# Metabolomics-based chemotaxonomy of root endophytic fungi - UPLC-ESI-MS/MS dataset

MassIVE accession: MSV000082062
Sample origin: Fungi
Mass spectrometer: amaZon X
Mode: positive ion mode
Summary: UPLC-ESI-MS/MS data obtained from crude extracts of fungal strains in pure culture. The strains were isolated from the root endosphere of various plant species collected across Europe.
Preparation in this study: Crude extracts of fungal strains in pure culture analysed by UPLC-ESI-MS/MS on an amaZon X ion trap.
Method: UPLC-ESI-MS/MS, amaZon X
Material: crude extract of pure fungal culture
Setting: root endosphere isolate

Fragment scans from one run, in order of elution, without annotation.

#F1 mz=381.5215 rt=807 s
<peaks>
363.2404:0.412
362.1736:0.129
340.3340:1.000
296.3548:0.056
241.0112:0.050
239.0428:0.050
210.0848:0.329
189.2094:0.192
</peaks>

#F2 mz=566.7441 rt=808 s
<peaks>
509.1924:0.031
508.1986:0.031
507.2346:0.053
415.2124:0.032
389.2708:0.064
388.7419:0.211
388.2296:0.509
387.7364:0.279
387.2247:1.000
386.2778:0.081
385.7537:0.063
359.3353:0.046
343.2574:0.035
342.3389:0.190
341.3078:0.687
254.0817:0.048
</peaks>

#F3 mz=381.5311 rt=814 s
<peaks>
379.1450:0.095
367.7407:0.180
365.1687:0.416
363.2094:0.292
362.2841:0.202
359.8029:0.177
350.0845:0.102
339.0930:0.996
322.3307:0.155
283.1783:0.250
281.0531:0.170
257.2720:0.191
249.0693:1.000
226.1853:0.148
211.9591:0.130
209.1780:0.141
195.0230:0.250
183.0842:0.149
180.9901:0.233
159.1156:0.131
149.1662:0.307
105.0843:0.129
</peaks>

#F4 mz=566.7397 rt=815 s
<peaks>
551.2958:0.190
509.1901:0.035
507.2384:0.096
417.1017:0.035
389.1645:0.044
388.7395:0.120
388.2480:0.386
387.7614:0.411
387.2420:1.000
386.2279:0.058
385.7597:0.067
360.1436:0.032
359.0757:0.063
342.3028:0.146
341.2840:0.697
</peaks>

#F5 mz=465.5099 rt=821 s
<peaks>
449.1995:0.035
420.3736:0.033
419.3340:0.143
417.1549:0.051
355.2143:0.072
354.2101:0.206
353.2322:1.000
341.1248:0.050
</peaks>

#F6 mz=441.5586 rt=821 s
<peaks>
425.1842:0.347
424.2946:0.641
423.2878:1.000
422.3530:0.749
414.9331:0.358
411.2916:0.425
407.3343:0.737
406.3030:0.287
405.3288:0.561
397.8043:0.379
387.2406:0.546
287.2554:0.641
276.1782:0.482
271.1100:0.439
260.9993:0.660
255.1365:0.332
233.1232:0.299
219.1784:0.348
201.0871:0.341
189.1927:0.509
180.1466:0.372
156.0522:0.295
</peaks>

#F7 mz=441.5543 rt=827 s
<peaks>
425.1776:0.365
424.3482:0.644
423.2926:0.944
422.3455:1.000
415.3546:0.166
407.2148:0.155
399.2094:0.167
383.3154:0.208
379.2986:0.162
341.4061:0.187
337.1490:0.167
315.0381:0.305
311.2512:0.189
311.0823:0.195
310.1249:0.223
273.1312:0.260
270.2803:0.174
261.0844:0.552
242.1493:0.272
216.1776:0.159
188.0273:0.169
157.1127:0.158
</peaks>

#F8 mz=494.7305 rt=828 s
<peaks>
477.3275:0.067
414.2735:0.036
413.2837:0.133
271.2938:0.158
270.2924:1.000
268.2656:0.047
</peaks>

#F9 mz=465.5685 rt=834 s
<peaks>
457.4942:0.137
448.3522:0.107
447.4018:0.206
446.4243:0.122
445.4614:0.084
443.1780:0.108
428.4600:0.135
419.3602:0.216
392.1472:0.098
383.3049:0.160
373.0780:0.082
367.1793:0.118
355.1952:0.297
353.2477:1.000
352.1595:0.130
351.2179:0.708
339.3720:0.114
336.1790:0.071
326.3589:0.097
184.0572:0.065
149.0527:0.079
133.1156:0.094
</peaks>

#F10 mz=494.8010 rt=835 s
<peaks>
484.3974:0.038
478.3194:0.075
477.3084:0.067
477.0805:0.039
476.3579:0.083
454.2164:0.053
449.2594:0.036
448.1771:0.047
435.2080:0.084
423.5102:0.045
414.2777:0.121
413.3076:0.657
412.3754:0.071
403.2443:0.043
396.2784:0.044
381.1431:0.057
349.0747:0.066
298.2766:0.061
283.1257:0.039
279.1683:0.043
270.2962:1.000
268.2982:0.103
</peaks>

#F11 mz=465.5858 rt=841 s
<peaks>
447.2545:0.034
405.2807:0.033
354.2952:0.163
353.2595:1.000
352.0300:0.059
351.2100:0.381
</peaks>

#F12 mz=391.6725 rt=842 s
<peaks>
280.0797:0.043
279.0533:0.344
167.0193:0.270
150.0088:0.069
149.0255:1.000
113.0703:0.097
</peaks>

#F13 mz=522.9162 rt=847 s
<peaks>
298.3372:1.000
271.3299:0.103
270.3220:0.719
268.2668:0.031
</peaks>

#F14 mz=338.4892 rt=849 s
<peaks>
322.2917:0.223
321.2844:1.000
304.2937:0.217
303.3089:0.936
282.2759:0.053
268.2565:0.064
254.2515:0.091
247.2361:0.053
240.2449:0.068
233.2716:0.062
226.2365:0.046
221.2016:0.038
219.2241:0.049
205.1958:0.071
198.1833:0.038
191.1881:0.081
177.2035:0.077
163.1812:0.109
149.1795:0.126
142.1669:0.039
137.1562:0.059
135.1670:0.106
</peaks>

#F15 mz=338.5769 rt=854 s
<peaks>
322.3095:0.221
321.3022:1.000
304.2957:0.224
303.2977:0.928
282.2946:0.056
268.2010:0.077
254.2035:0.081
240.2019:0.085
233.1802:0.040
226.2343:0.058
212.2305:0.044
205.1871:0.062
191.2137:0.044
177.2292:0.056
163.1193:0.124
149.1416:0.150
137.1575:0.044
135.0778:0.087
125.1350:0.068
121.1265:0.056
111.1460:0.089
109.1259:0.050
</peaks>

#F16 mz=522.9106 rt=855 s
<peaks>
521.3795:0.050
505.2511:0.124
504.3723:0.141
503.1937:0.103
493.5533:0.093
480.1523:0.056
478.3201:0.099
477.2162:0.288
468.2093:0.083
461.3757:0.048
447.2500:0.059
423.2334:0.252
411.2844:0.126
355.2409:0.085
300.3497:0.065
298.3531:1.000
296.2670:0.153
271.2984:0.174
270.2631:0.816
228.9743:0.067
212.2141:0.051
174.9599:0.051
</peaks>

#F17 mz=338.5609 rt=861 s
<peaks>
322.2845:0.225
321.2770:0.946
304.2980:0.255
303.2783:1.000
282.2711:0.060
254.2381:0.079
240.2824:0.083
219.2642:0.049
191.2166:0.086
177.1457:0.090
163.1619:0.104
156.2036:0.042
153.1211:0.042
149.1311:0.124
137.1400:0.067
135.1281:0.142
128.1082:0.044
125.1437:0.056
123.1154:0.059
121.0880:0.110
111.1354:0.056
109.0949:0.086
</peaks>

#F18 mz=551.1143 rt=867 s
<peaks>
299.3099:0.156
298.3379:1.000
296.3203:0.048
</peaks>

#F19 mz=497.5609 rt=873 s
<peaks>
399.2125:0.063
398.2332:0.224
397.2423:1.000
347.2617:0.047
173.0226:0.202
</peaks>

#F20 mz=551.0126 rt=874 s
<peaks>
534.3033:0.059
532.2864:0.057
505.3523:0.035
489.3424:0.047
477.2863:0.056
461.3607:0.043
449.3086:0.130
439.3669:0.133
405.3524:0.063
393.1503:0.052
299.3260:0.269
298.3146:1.000
296.2294:0.038
295.1768:0.040
291.3233:0.033
227.1364:0.036
</peaks>

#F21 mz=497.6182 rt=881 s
<peaks>
479.3224:0.060
461.1928:0.047
441.1266:0.077
439.2290:0.046
399.2879:0.046
398.2338:0.242
397.2383:1.000
355.3058:0.047
347.2143:0.047
256.0534:0.040
172.9973:0.204
</peaks>

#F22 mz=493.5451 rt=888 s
<peaks>
491.3076:0.163
476.3338:0.440
475.2640:0.208
474.9280:0.078
466.9593:0.148
465.1553:0.105
463.2719:0.181
448.4021:0.139
447.3267:0.453
438.3656:0.103
383.2408:0.292
382.2823:0.374
381.2593:0.982
380.1706:0.137
379.2457:1.000
299.2183:0.095
298.2880:0.103
270.2234:0.490
260.1469:0.126
259.0532:0.100
215.1156:0.081
189.0212:0.103
</peaks>

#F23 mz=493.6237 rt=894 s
<peaks>
489.4231:0.060
486.3657:0.032
465.7419:0.051
463.3082:0.060
449.3664:0.046
394.3076:0.044
383.3294:0.032
382.2369:0.203
381.2899:1.000
380.2122:0.049
379.2727:0.483
349.2301:0.201
327.2910:0.054
266.2727:0.048
</peaks>

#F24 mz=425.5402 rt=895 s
<peaks>
408.3521:0.094
408.1475:0.226
407.2558:0.246
406.8941:0.116
406.3089:0.117
406.0238:0.106
397.3842:0.129
396.3024:0.144
384.3224:0.097
381.2394:0.156
367.2945:0.126
326.3966:0.108
325.0532:0.119
320.3259:0.113
298.2976:1.000
284.2465:0.394
270.3282:0.143
244.1467:0.094
229.1782:0.097
200.2095:0.104
168.0842:0.092
164.1469:0.115
</peaks>

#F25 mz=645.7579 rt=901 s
<peaks>
643.5865:0.037
617.3699:0.072
602.3690:0.042
601.3599:0.033
591.2704:0.056
590.2920:0.284
589.2988:1.000
588.3478:0.039
587.4319:0.040
547.3610:0.081
545.3030:0.034
531.2362:0.053
528.3227:0.105
527.3580:0.422
519.3561:0.071
489.3774:0.033
391.2470:0.048
350.1932:0.032
335.1974:0.031
334.1044:0.071
333.1241:0.409
277.0505:0.036
</peaks>

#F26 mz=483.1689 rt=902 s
<peaks>
481.2598:0.918
467.3196:0.176
466.2555:0.417
465.3322:0.679
464.2461:0.436
456.3528:0.368
455.0931:0.164
443.2380:0.253
438.3718:0.242
437.1335:0.343
436.1470:1.000
435.1062:0.541
434.3641:0.262
394.8976:0.184
356.2717:0.259
355.2120:0.231
326.2433:0.156
294.1779:0.160
288.2094:0.179
283.0042:0.289
212.0920:0.182
189.1755:0.216
</peaks>

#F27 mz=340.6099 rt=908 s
<peaks>
321.1686:0.201
298.2372:0.646
284.2706:0.454
271.2534:0.211
270.2926:1.000
256.2293:0.918
249.0843:0.289
242.1992:0.833
229.2469:0.260
228.2054:0.660
214.2715:0.675
200.1755:0.941
186.2193:0.393
181.1558:0.260
172.1261:0.394
158.1479:0.320
149.1276:0.398
144.1033:0.247
130.1295:0.570
114.1514:0.209
109.0623:0.312
103.1162:0.276
</peaks>

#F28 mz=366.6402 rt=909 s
<peaks>
350.3745:0.264
349.3047:1.000
332.3490:0.210
331.2892:0.767
310.2865:0.050
296.2817:0.065
282.2370:0.079
261.2526:0.049
254.2029:0.075
240.2412:0.098
233.2732:0.043
226.0244:0.052
219.1967:0.045
212.1284:0.040
191.1121:0.063
177.1485:0.072
163.1754:0.054
156.1111:0.073
149.1736:0.085
139.1717:0.041
135.1368:0.120
121.1212:0.053
</peaks>

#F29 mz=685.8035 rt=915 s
<peaks>
626.2416:0.317
611.2924:0.030
600.2394:0.138
569.2706:0.070
541.2092:0.246
514.1145:0.195
498.2406:0.214
466.3023:0.085
455.5513:0.115
451.3998:1.000
450.6779:0.203
211.1155:0.190
</peaks>

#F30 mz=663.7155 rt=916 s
<peaks>
609.2934:0.077
608.2595:0.404
607.3312:1.000
553.2217:0.063
552.2776:0.203
551.2913:0.661
496.1993:0.055
495.2489:0.148
</peaks>

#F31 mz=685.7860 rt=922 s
<peaks>
656.2093:0.818
576.1781:0.429
575.5220:0.581
552.5847:0.699
428.3655:0.187
405.1943:0.153
305.2103:1.000
219.1781:0.360
</peaks>

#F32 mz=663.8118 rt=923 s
<peaks>
662.2001:0.035
609.2974:0.046
608.2395:0.341
607.3011:1.000
553.2635:0.085
552.2937:0.177
551.2738:0.564
496.2180:0.037
495.2055:0.075
</peaks>

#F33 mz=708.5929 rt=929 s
<peaks>
707.0854:0.040
706.8076:0.065
664.3109:0.453
663.3959:1.000
608.3367:0.109
607.2872:0.206
</peaks>

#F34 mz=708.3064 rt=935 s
<peaks>
706.6970:0.136
664.3326:0.366
663.3594:1.000
608.2528:0.087
607.3262:0.250
</peaks>

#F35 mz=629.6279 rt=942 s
<peaks>
575.2632:0.073
574.2814:0.383
573.3351:1.000
317.1152:0.151
261.0626:0.044
</peaks>

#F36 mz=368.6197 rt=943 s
<peaks>
345.7041:0.031
313.2974:0.237
312.3560:0.798
200.1392:0.041
130.1676:1.000
</peaks>

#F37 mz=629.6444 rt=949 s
<peaks>
575.2499:0.058
574.2710:0.393
573.3273:1.000
516.2875:0.040
373.1342:0.030
318.1566:0.031
317.1586:0.187
261.0917:0.083
</peaks>

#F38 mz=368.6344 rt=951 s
<peaks>
359.3969:0.041
348.9606:0.051
331.2405:0.033
327.2390:0.049
324.1160:0.059
323.0080:0.031
313.3251:0.178
312.2759:1.000
300.0840:0.051
298.2469:0.043
268.1729:0.046
267.1364:0.035
259.2557:0.033
257.1785:0.046
256.2742:0.036
228.2533:0.067
227.1468:0.032
215.1473:0.057
154.1054:0.030
137.0843:0.041
130.1676:0.919
</peaks>

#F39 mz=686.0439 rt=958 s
<peaks>
684.4275:0.418
683.4809:0.378
683.0355:0.659
682.7097:0.441
682.4144:0.572
682.0723:1.000
681.6682:0.205
681.4276:0.274
681.0875:0.137
680.9268:0.219
680.6486:0.198
680.3947:0.245
666.1470:0.140
657.4053:0.144
641.3579:0.218
640.3652:0.441
613.2931:0.139
612.2399:0.141
554.2405:0.181
545.3657:0.158
504.0218:0.129
475.3466:0.167
</peaks>

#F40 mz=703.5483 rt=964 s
<peaks>
701.4853:0.441
699.8618:0.178
699.4683:0.263
699.1140:0.954
698.3782:0.346
697.7217:0.155
697.4035:0.724
697.1069:0.588
696.7250:0.465
686.4083:0.123
685.3545:0.476
674.4390:0.114
570.3137:0.326
569.2966:1.000
507.2098:0.153
490.1418:0.112
475.3058:0.103
420.1544:0.109
419.1418:0.492
390.1263:0.196
389.1791:0.733
285.0617:0.191
</peaks>

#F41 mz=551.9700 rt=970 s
<peaks>
534.4258:0.611
533.3092:0.555
532.4831:0.308
510.3291:0.184
509.2721:0.370
449.3598:0.227
425.1847:0.172
398.2121:0.156
397.1987:1.000
394.4348:0.353
337.1446:0.136
323.2858:0.144
311.2137:0.195
300.9609:0.145
298.3231:0.772
295.1668:0.316
287.1336:0.173
283.1246:0.163
237.0973:0.157
229.0945:0.229
200.1263:0.258
199.0748:0.153
</peaks>

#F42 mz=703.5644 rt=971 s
<peaks>
701.3868:0.833
700.3111:0.255
699.6885:0.210
699.3749:0.355
699.1573:1.000
698.8939:0.669
698.4171:0.464
698.1117:0.147
697.7545:0.218
697.4196:0.652
697.1070:0.449
696.7795:0.421
696.1553:0.108
690.8525:0.157
685.3673:0.179
684.5367:0.109
682.6738:0.103
641.3663:0.092
569.2970:0.166
563.7688:0.092
523.2136:0.093
389.1878:0.120
</peaks>

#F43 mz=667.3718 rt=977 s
<peaks>
665.5797:0.258
665.3947:1.000
663.4322:0.308
663.1094:0.800
659.8272:0.288
659.4948:0.276
654.8975:0.554
640.3599:0.270
621.3409:0.451
612.3672:0.424
597.4147:0.285
584.6781:0.250
574.2198:0.312
505.2830:0.555
466.2102:0.374
450.2842:0.237
449.4078:0.438
438.2267:0.240
418.3542:0.267
409.7975:0.498
401.9619:0.335
385.0980:0.274
</peaks>

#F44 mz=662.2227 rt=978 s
<peaks>
659.4720:0.123
658.4305:0.066
657.4046:0.180
656.8774:0.045
641.3335:0.043
619.3488:0.045
607.3214:0.234
551.2781:0.231
550.2944:0.232
549.2815:1.000
505.2217:0.058
495.2716:0.071
467.2634:0.055
450.2803:0.050
449.2284:0.254
447.2285:0.052
389.1964:0.043
354.1547:0.069
337.1345:0.136
336.1578:0.686
306.0004:0.045
218.1772:0.078
</peaks>

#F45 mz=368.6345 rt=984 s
<peaks>
350.2761:0.269
346.9362:0.206
341.1468:0.168
312.3613:0.549
299.2421:0.202
284.2015:0.271
270.2574:1.000
268.1807:0.293
257.3242:0.428
256.2558:0.557
242.2179:0.993
228.2894:0.451
226.1717:0.228
215.2096:0.307
200.1456:0.764
172.1672:0.314
158.1640:0.359
149.1330:0.525
135.1117:0.486
116.1399:0.599
111.1046:0.157
102.1266:0.759
</peaks>

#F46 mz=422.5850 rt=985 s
<peaks>
351.3224:0.073
350.2496:0.084
338.2278:0.090
337.2116:0.528
336.2320:1.000
323.2489:0.044
322.2551:0.074
297.1733:0.046
296.1516:0.131
274.1932:0.033
148.0996:0.151
135.1382:0.050
134.1346:0.698
</peaks>

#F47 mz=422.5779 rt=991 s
<peaks>
351.2663:0.113
350.2470:0.103
338.2468:0.108
337.2260:0.549
336.2468:1.000
322.2732:0.084
296.2108:0.074
148.1112:0.133
135.1155:0.072
134.0895:0.453
</peaks>

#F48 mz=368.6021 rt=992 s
<peaks>
349.9732:0.266
349.1407:0.633
328.1782:0.283
326.3506:1.000
325.3193:0.498
324.3998:0.990
311.1301:0.380
298.1927:0.882
284.1885:0.881
281.0660:0.397
270.2365:0.574
261.2437:0.315
256.1301:0.350
228.2370:0.529
214.2472:0.325
200.2035:0.691
177.0530:0.264
158.1585:0.704
130.1461:0.360
116.0941:0.468
105.1155:0.293
102.1161:0.331
</peaks>

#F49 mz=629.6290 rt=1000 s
<peaks>
621.2728:0.358
618.8360:0.324
612.5516:0.653
611.3771:1.000
610.0323:0.224
598.3171:0.309
586.3418:0.372
583.4621:0.246
573.3818:0.296
573.1475:0.223
571.4763:0.208
529.3223:0.254
519.4906:0.202
517.2405:0.243
490.1793:0.290
465.1239:0.206
431.3828:0.205
381.2839:0.319
353.2239:0.222
336.9931:0.221
331.9281:0.335
331.1472:0.203
</peaks>

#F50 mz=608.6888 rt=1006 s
<peaks>
606.3495:1.000
605.3296:0.812
604.5831:0.369
604.1763:0.771
603.3754:0.913
600.7169:0.398
573.3662:0.238
560.4860:0.225
551.3164:0.812
550.0533:0.347
541.4929:0.218
541.2891:0.733
507.3059:0.248
495.1337:0.229
491.2284:0.271
475.2407:0.332
396.1781:0.392
393.2719:0.243
383.2368:0.252
322.2106:0.302
318.0844:0.242
267.1353:0.217
</peaks>

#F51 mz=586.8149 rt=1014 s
<peaks>
532.3108:0.046
531.2780:0.325
530.2930:1.000
475.2759:0.163
474.3375:0.531
</peaks>

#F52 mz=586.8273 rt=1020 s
<peaks>
532.2442:0.047
531.2958:0.331
530.3422:1.000
476.3673:0.030
475.3089:0.171
474.2994:0.530
</peaks>

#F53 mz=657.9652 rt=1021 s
<peaks>
603.3356:0.067
602.3290:0.412
601.3622:1.000
317.1407:0.209
261.0844:0.059
</peaks>

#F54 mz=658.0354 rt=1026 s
<peaks>
655.4286:0.031
641.3702:0.109
640.3008:0.050
603.3043:0.087
602.3450:0.440
601.3508:1.000
318.2151:0.042
317.1191:0.193
261.0852:0.070
</peaks>

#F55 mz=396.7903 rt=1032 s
<peaks>
341.3505:0.266
340.3529:1.000
284.1107:0.050
</peaks>

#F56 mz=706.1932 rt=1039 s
<peaks>
703.6877:0.101
703.1841:0.643
702.9182:1.000
702.7075:0.901
702.4587:0.693
700.1416:0.126
699.9364:0.207
699.6901:0.398
698.8728:0.118
691.4008:0.084
687.3655:0.096
671.3732:0.085
642.6804:0.083
612.3642:0.094
583.3353:0.094
561.2506:0.097
525.8235:0.124
517.4258:0.092
488.2784:0.089
467.2895:0.193
409.2723:0.121
380.3072:0.089
</peaks>

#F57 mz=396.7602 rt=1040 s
<peaks>
380.2567:0.076
379.1096:0.064
375.1456:0.054
373.8241:0.071
372.1698:0.058
356.1509:0.068
353.1116:0.060
349.1765:0.103
341.4050:0.305
340.3289:1.000
327.1511:0.054
311.1955:0.105
297.1960:0.052
286.0544:0.077
284.1941:0.198
283.1539:0.129
265.1196:0.062
253.2175:0.058
200.2384:0.046
189.9632:0.052
159.0218:0.053
130.1658:0.654
</peaks>

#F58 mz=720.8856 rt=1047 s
<peaks>
714.8691:0.229
714.4070:0.194
714.0256:0.319
713.6281:0.402
713.0092:0.222
711.4292:0.167
707.0349:0.238
704.4805:0.153
702.8765:0.636
702.6579:0.474
700.3852:0.150
698.8140:0.277
693.4285:0.172
690.2281:0.147
679.0190:0.145
670.4571:0.391
612.2984:0.161
600.5070:0.203
578.7234:0.159
517.2833:0.180
461.4746:0.160
397.2492:1.000
</peaks>

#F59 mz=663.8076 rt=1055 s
<peaks>
661.4215:0.179
622.7154:0.072
609.2648:0.072
608.2756:0.494
607.3232:1.000
552.2914:0.427
551.2495:0.968
550.2806:0.180
549.2593:0.416
523.4412:0.074
496.3286:0.099
495.2234:0.238
450.2726:0.105
449.2357:0.107
377.1992:0.071
358.6516:0.096
357.1477:0.080
354.1684:0.074
338.1776:0.074
337.1611:0.148
336.1610:0.377
310.9905:0.065
</peaks>

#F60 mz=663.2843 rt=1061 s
<peaks>
661.4281:0.101
651.3435:0.044
649.5527:0.073
648.7673:0.046
646.2420:0.054
641.3858:0.046
617.1855:0.043
608.3276:0.319
607.3054:1.000
552.3008:0.280
551.2484:0.652
550.2333:0.199
549.2595:0.457
523.5045:0.128
496.1591:0.076
495.2292:0.118
450.2654:0.059
449.2197:0.124
354.1537:0.066
337.1206:0.071
336.1627:0.236
251.7955:0.044
</peaks>

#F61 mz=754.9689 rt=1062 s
<peaks>
713.2751:0.150
712.2825:0.625
711.3135:1.000
710.3388:0.042
</peaks>

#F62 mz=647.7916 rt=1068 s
<peaks>
593.3453:0.033
592.3270:0.166
591.2999:0.374
536.2583:0.038
535.2279:0.059
479.2296:0.039
442.2610:0.262
441.2542:1.000
386.1884:0.134
385.1764:0.286
347.1507:0.154
330.1891:0.043
329.1136:0.117
291.0956:0.090
234.9933:0.051
</peaks>

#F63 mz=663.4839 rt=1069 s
<peaks>
661.3248:0.035
654.5891:0.033
643.5388:0.032
608.2969:0.326
607.9301:0.033
607.2830:1.000
552.2664:0.199
551.2477:0.593
550.2808:0.140
549.2581:0.254
523.4646:0.060
496.2187:0.050
495.2310:0.166
449.1822:0.034
336.1505:0.116
</peaks>
